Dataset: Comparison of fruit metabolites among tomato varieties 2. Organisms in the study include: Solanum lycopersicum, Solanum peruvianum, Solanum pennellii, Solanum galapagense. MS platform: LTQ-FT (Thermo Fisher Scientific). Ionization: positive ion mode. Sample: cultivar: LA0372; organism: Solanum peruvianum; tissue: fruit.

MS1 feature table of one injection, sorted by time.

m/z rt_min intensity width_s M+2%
309.998 41.76 2.0e4 13 -
1103.706 41.76 1.3e4 91 -
541.282 41.79 4.2e4 229 -
359.745 41.79 9.3e3 20 -
345.282 41.79 8.4e3 60 -
719.534 41.82 9.4e3 17 -
718.516 41.82 8.1e3 19 -
1124.645 41.85 8.5e3 103 -
1139.609 41.85 6.7e3 17 -
381.036 41.88 2.3e4 11 -
269.808 41.88 1.0e4 34 -
610.297 41.88 9.5e3 49 -
716.563 41.88 5.0e3 19 -
469.348 41.91 8.2e3 54 -
539.628 41.94 1.3e4 17 -
398.252 41.94 1.0e4 17 -
1254.534 41.94 7.6e3 19 -
810.936 42.01 8.2e3 24 -
235.176 42.01 6.6e3 28 -
198.185 42.01 4.4e3 11 -
266.233 42.04 2.3e4 17 -
309.998 42.04 2.3e4 47 -
818.413 42.04 1.4e4 21 -
269.812 42.04 1.1e4 53 -
327.272 42.07 1.1e4 38 -
609.241 42.07 7.0e3 82 -
376.050 42.07 4.2e3 13 -
359.741 42.10 9.3e3 11 -
142.098 42.10 9.0e3 15 -
1102.661 42.10 5.3e3 15 -
249.206 42.13 2.5e4 43 -
876.608 42.16 4.1e4 42 -
381.036 42.16 2.2e4 15 -
271.188 42.16 7.5e3 47 -
378.020 42.16 4.5e3 21 -
552.429 42.20 9.7e3 42 -
812.422 42.20 9.4e3 32 -
744.556 42.23 9.7e3 39 -
810.436 42.23 9.5e3 59 -
379.030 42.23 5.6e3 23 -
811.401 42.26 8.5e3 25 -
236.178 42.26 5.3e3 17 -
877.610 42.29 1.9e4 45 -
810.380 42.29 1.3e4 34 -
610.214 42.29 6.3e3 56 -
486.431 42.32 2.0e4 8 -
266.233 42.36 2.7e4 45 -
380.043 42.36 9.0e3 15 -
377.046 42.36 6.2e3 17 -
609.310 42.36 6.1e3 24 -
551.426 42.39 1.8e4 54 -
545.946 42.39 9.9e3 15 -
307.997 42.42 5.7e3 21 -
717.552 42.42 5.4e3 30 -
609.291 42.45 2.9e4 22 -
592.439 42.48 2.1e4 7 -
377.033 42.48 6.6e3 11 -
376.023 42.48 5.4e3 15 -
1102.666 42.51 5.3e3 18 -
757.525 42.54 5.6e3 18 -
381.036 42.57 2.3e4 7 -
717.423 42.57 1.9e4 9 -
718.515 42.57 7.6e3 30 -
810.884 42.60 1.2e4 30 -
754.541 42.60 1.0e4 24 -
1120.730 42.60 8.6e3 19 -
539.612 42.64 9.6e3 9 -
381.036 42.67 2.3e4 22 -
249.206 42.73 2.3e4 114 -
726.361 42.78 1.1e4 61 -
1118.685 42.78 9.2e3 22 -
611.276 42.78 5.5e3 23 -
540.939 42.81 1.3e4 61 -
607.266 42.81 1.3e4 63 -
496.362 42.84 4.8e3 10 -
496.333 42.90 5.5e4 18 -
142.098 42.90 1.1e4 60 -
781.540 42.90 9.5e3 28 -
309.994 42.90 6.6e3 13 -
496.347 42.92 2.6e4 16 -
1104.615 42.92 1.9e4 14 -
540.956 42.92 5.6e3 93 -
309.998 42.95 1.9e4 20 -
540.604 42.95 1.6e4 49 -
468.309 42.95 1.0e4 10 -
1139.612 42.95 8.0e3 34 -
810.448 42.95 5.6e3 16 -
497.336 42.97 1.3e4 16 -
496.353 42.97 9.8e3 11 -
695.467 43.00 1.7e4 192 -
143.118 43.00 7.6e3 30 -
609.291 43.03 2.9e4 25 -
756.522 43.03 1.2e4 33 -
810.381 43.11 1.1e4 59 -
810.435 43.11 9.8e3 34 -
811.400 43.11 9.2e3 37 -
308.001 43.17 2.3e4 37 -
295.227 43.17 2.2e4 7 -
726.361 43.17 1.1e4 14 -
541.275 43.17 9.8e3 20 -
316.285 43.19 2.5e4 9 -
745.503 43.19 9.4e3 26 -
235.185 43.19 5.9e3 33 -
716.569 43.22 1.9e4 51 -
235.175 43.22 5.6e3 9 -
522.357 43.25 9.8e3 12 -
376.024 43.25 6.3e3 9 -
780.573 43.31 1.4e4 26 -
609.292 43.34 3.0e4 5 -
818.916 43.34 1.2e4 41 -
697.484 43.34 9.3e3 11 -
380.042 43.34 7.5e3 26 -
609.241 43.34 6.8e3 22 -
377.033 43.34 4.2e3 16 -
309.998 43.37 2.1e4 26 -
541.616 43.37 1.6e4 113 -
540.604 43.37 1.4e4 31 -
236.177 43.37 5.9e3 12 -
381.036 43.40 2.4e4 45 -
1101.662 43.43 9.2e3 42 -
1118.685 43.43 7.7e3 33 -
775.538 43.46 4.0e4 41 -
787.609 43.46 1.6e4 202 -
614.488 43.49 1.7e4 38 -
744.546 43.49 8.7e3 21 -
376.023 43.49 5.6e3 7 -
609.310 43.52 6.1e3 14 -
812.423 43.54 6.8e3 10 -
613.485 43.57 4.6e4 40 -
937.592 43.57 2.9e4 38 -
954.618 43.57 2.9e4 45 -
309.998 43.57 1.8e4 10 -
781.540 43.57 1.5e4 48 -
818.414 43.57 1.4e4 49 -
540.622 43.57 9.6e3 86 -
1080.626 43.57 9.2e3 15 -
613.472 43.57 9.1e3 33 -
811.402 43.57 8.9e3 53 -
295.227 43.60 2.5e4 9 -
266.233 43.60 2.3e4 53 -
776.542 43.60 2.2e4 36 -
378.041 43.66 3.0e4 7 -
609.292 43.69 2.8e4 31 -
235.175 43.69 7.8e3 34 -
235.185 43.69 5.3e3 21 -
955.622 43.71 1.5e4 33 -
488.374 43.71 1.3e4 26 -
345.282 43.71 1.2e4 12 -
1253.541 43.71 1.0e4 34 -
1139.612 43.71 7.7e3 19 -
327.272 43.74 1.3e4 20 -
472.351 43.74 1.1e4 17 -
754.543 43.74 9.1e3 55 -
471.340 43.74 5.8e3 17 -
781.540 43.77 1.8e4 24 -
308.001 43.80 2.4e4 69 -
1079.623 43.80 1.2e4 29 -
471.348 43.83 2.5e4 45 -
540.939 43.83 1.4e4 29 -
1495.778 43.83 9.5e3 19 -
1120.735 43.83 7.5e3 14 -
198.185 43.83 7.3e3 12 -
786.605 43.89 3.0e4 250 -
327.272 43.89 1.3e4 38 -
609.241 43.89 6.8e3 29 -
1103.707 43.91 1.1e4 72 -
380.041 43.91 5.8e3 17 -
609.312 43.94 6.1e3 22 -
379.030 43.97 5.1e3 20 -
235.185 44.03 4.1e3 10 -
236.178 44.08 4.4e3 17 -
311.995 44.11 8.4e3 12 -
237.187 44.11 7.9e3 15 -
378.020 44.11 5.4e3 10 -
781.541 44.14 2.0e4 88 -
470.358 44.14 1.3e4 12 -
742.510 44.14 8.4e3 18 -
381.036 44.17 2.9e4 30 -
377.047 44.17 9.5e3 20 -
381.036 44.20 2.4e4 38 -
812.422 44.20 1.1e4 13 -
810.382 44.22 1.2e4 12 -
1101.659 44.22 1.1e4 33 -
697.482 44.22 9.2e3 15 -
239.212 44.22 9.0e3 12 -
376.023 44.22 6.0e3 30 -
726.362 44.25 1.1e4 64 -
780.573 44.28 1.3e4 43 -
237.187 44.28 7.4e3 10 -
618.519 44.30 1.2e4 18 -
818.414 44.30 9.2e3 20 -
235.185 44.36 5.6e3 18 -
617.515 44.39 2.7e4 56 -
810.436 44.39 9.2e3 31 -
541.274 44.39 6.3e3 16 -
236.186 44.42 6.3e3 35 -
780.537 44.44 4.4e4 136 -
235.175 44.44 6.8e3 21 -
540.939 44.47 1.5e4 33 -
811.402 44.47 9.1e3 28 -
